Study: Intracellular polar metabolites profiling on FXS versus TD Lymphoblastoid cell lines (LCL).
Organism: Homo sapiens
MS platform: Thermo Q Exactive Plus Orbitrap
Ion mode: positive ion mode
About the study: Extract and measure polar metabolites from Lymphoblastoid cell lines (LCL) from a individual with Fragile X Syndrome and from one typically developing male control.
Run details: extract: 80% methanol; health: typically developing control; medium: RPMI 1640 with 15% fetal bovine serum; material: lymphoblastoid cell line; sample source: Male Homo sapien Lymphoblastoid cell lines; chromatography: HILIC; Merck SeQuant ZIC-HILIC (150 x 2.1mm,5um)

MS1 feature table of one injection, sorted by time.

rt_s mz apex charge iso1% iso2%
490 91.055 7.8e4 - - -
490 91.095 5.4e4 - - -
492 522.120 3.1e5 - - -
492 80.050 2.2e5 - - -
492 173.092 1.5e5 - - -
492 220.081 1.0e5 - - -
492 172.074 9.1e4 - - -
492 130.774 8.6e4 - - -
493 143.049 2.8e5 - - -
493 84.042 1.7e5 - - -
493 215.154 1.6e5 - - -
493 127.022 9.9e4 - - -
493 84.037 6.3e4 - - -
495 333.063 2.9e5 - - -
495 251.036 2.7e5 - - -
495 85.042 1.1e5 - - -
495 142.123 7.0e4 - - -
496 773.077 2.4e5 - - -
496 108.012 2.3e5 - - -
496 523.048 1.8e5 - - -
496 230.044 1.2e5 - - -
496 103.087 7.0e4 - - -
498 398.033 1.6e5 - - -
498 190.119 1.1e5 - - -
498 222.112 1.0e5 - - -
498 272.172 9.2e4 - - -
498 193.122 7.6e4 - - -
498 118.065 7.0e4 - - -
498 128.144 5.1e4 - - -
499 157.061 1.2e5 - - -
499 251.069 1.1e5 - - -
499 134.058 8.4e4 - - -
499 420.015 8.3e4 - - -
499 107.049 7.3e4 - - -
499 192.138 6.5e4 - - -
499 152.071 6.1e4 - - -
500 185.032 2.1e5 - - -
500 169.986 2.0e5 - - -
500 149.071 5.8e4 - - -
500 154.123 5.1e4 - - -
